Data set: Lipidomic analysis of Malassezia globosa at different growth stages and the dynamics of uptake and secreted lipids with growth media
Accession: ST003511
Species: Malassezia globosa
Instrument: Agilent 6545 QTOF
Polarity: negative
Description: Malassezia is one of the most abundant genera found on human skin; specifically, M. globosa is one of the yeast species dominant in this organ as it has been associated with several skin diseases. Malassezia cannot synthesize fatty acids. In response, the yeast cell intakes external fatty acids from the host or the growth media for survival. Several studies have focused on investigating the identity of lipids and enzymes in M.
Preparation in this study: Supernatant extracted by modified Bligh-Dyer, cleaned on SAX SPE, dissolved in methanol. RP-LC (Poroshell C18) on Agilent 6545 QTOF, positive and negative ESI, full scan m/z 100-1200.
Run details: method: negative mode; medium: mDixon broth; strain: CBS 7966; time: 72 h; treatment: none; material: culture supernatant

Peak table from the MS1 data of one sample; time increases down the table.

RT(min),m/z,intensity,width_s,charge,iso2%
12.95,128.002,1.1e3,8,-,-
12.97,262.039,1.2e3,5,-,-
12.98,220.028,9.3e2,16,-,-
12.99,129.002,1.1e3,3,-,-
13.00,104.001,9.2e2,9,-,-
13.01,116.929,1.1e3,4,-,-
13.03,172.830,1.2e3,4,-,-
13.04,629.517,1.9e3,6,-,-
13.05,451.294,1.1e3,3,-,-
13.06,189.022,1.1e3,3,-,-
13.08,201.056,9.2e2,9,-,-
13.10,142.925,9.1e2,9,-,-
13.10,190.019,1.7e3,10,-,-
13.15,128.999,1.3e3,12,-,-
13.16,160.012,1.1e3,3,-,-
13.18,107.025,9.6e2,4,-,-
13.19,246.065,1.1e3,12,-,-
13.20,123.902,1.5e3,5,-,-
13.21,245.029,1.3e3,8,-,-
13.23,146.012,1.8e3,5,-,-
13.23,104.997,1.7e3,4,-,-
13.24,517.323,1.4e3,2,-,-
13.24,160.009,1.1e3,6,-,-
13.25,1007.226,2.0e3,5,1,-
13.25,1006.228,1.6e3,6,-,-
13.26,955.971,1.8e3,19,-,-
13.26,221.025,1.2e3,2,-,-
13.27,1005.229,2.0e3,7,-,-
13.28,233.029,1.1e3,3,-,-
13.28,473.403,1.7e3,7,1,-
13.28,161.005,1.3e3,2,-,-
13.28,109.041,1.1e3,4,-,-
13.29,417.324,1.4e3,6,-,-
13.33,959.240,1.6e3,4,1,76
13.34,186.956,9.8e2,8,-,-
13.34,247.024,1.7e3,13,-,-
13.35,189.022,1.0e3,2,-,-
13.36,132.923,1.8e3,6,-,-
13.36,239.061,9.9e2,5,-,-
13.36,1093.242,9.2e2,5,1,92
13.37,165.041,1.8e3,2,-,-
13.37,339.327,9.3e2,2,-,-
13.38,313.079,1.0e3,3,-,-
13.38,247.063,9.8e2,3,-,-
13.41,177.017,1.1e3,5,-,-
13.42,217.035,1.0e3,2,-,-
13.42,203.033,9.4e2,6,-,-
13.42,274.022,9.4e2,10,-,-
13.44,116.025,1.1e3,12,-,-
13.44,218.928,1.5e3,2,-,-
13.45,246.065,9.9e2,7,-,-
13.46,218.053,1.0e3,4,-,-
13.46,161.004,1.5e3,6,-,-
13.47,149.004,1.7e3,2,-,-
13.47,145.050,9.8e2,4,-,-
13.47,160.014,8.9e2,8,-,-
13.48,159.021,1.0e3,5,-,-
13.52,132.013,2.0e3,5,-,-
13.54,128.998,1.5e3,5,-,-
13.55,107.025,9.1e2,13,-,-
13.56,558.332,9.7e2,17,-,-
13.56,501.308,9.5e2,4,-,-
13.57,172.830,1.4e3,8,-,-
13.57,532.320,1.1e3,3,-,-
13.57,251.018,9.3e2,2,-,-
13.58,489.310,1.4e3,7,1,-
13.59,168.836,1.4e3,5,-,-
13.61,185.010,8.9e2,4,-,-
13.62,201.055,1.0e3,10,-,-
13.63,245.028,1.1e3,5,-,-
13.64,337.207,9.1e2,8,-,-
13.64,129.003,1.1e3,3,-,-
13.66,159.022,9.9e2,10,-,-
13.66,218.031,1.3e3,13,-,-
13.66,193.011,1.0e3,9,-,-
13.67,128.001,1.3e3,6,-,-
13.67,176.020,9.4e2,10,-,-
13.67,134.894,1.2e3,2,-,-
13.67,189.022,9.9e2,6,-,-
13.69,231.012,1.3e3,22,-,-
13.69,220.028,1.0e3,4,-,-
13.71,218.052,9.7e2,4,-,-
13.74,175.021,1.7e3,15,-,-
13.75,246.026,1.8e3,4,-,-
13.75,159.032,9.1e2,51,-,-
13.75,217.035,8.9e2,5,-,-
13.76,206.015,1.1e3,12,-,-
13.77,104.000,1.4e3,4,-,-
13.79,501.323,9.1e2,8,-,-
13.79,105.017,1.4e3,16,-,-
13.80,255.234,9.5e2,34,-,-
13.82,582.512,1.4e3,5,1,-
13.82,177.016,1.2e3,13,-,-
13.84,489.315,2.2e3,21,-,-
13.85,175.873,1.0e3,6,-,-
13.86,1095.859,1.4e3,5,1,33
13.86,185.009,1.0e3,2,-,-
13.91,1007.900,1.4e3,5,1,41
13.91,459.315,9.7e2,4,-,-
13.92,221.024,9.4e2,4,-,-
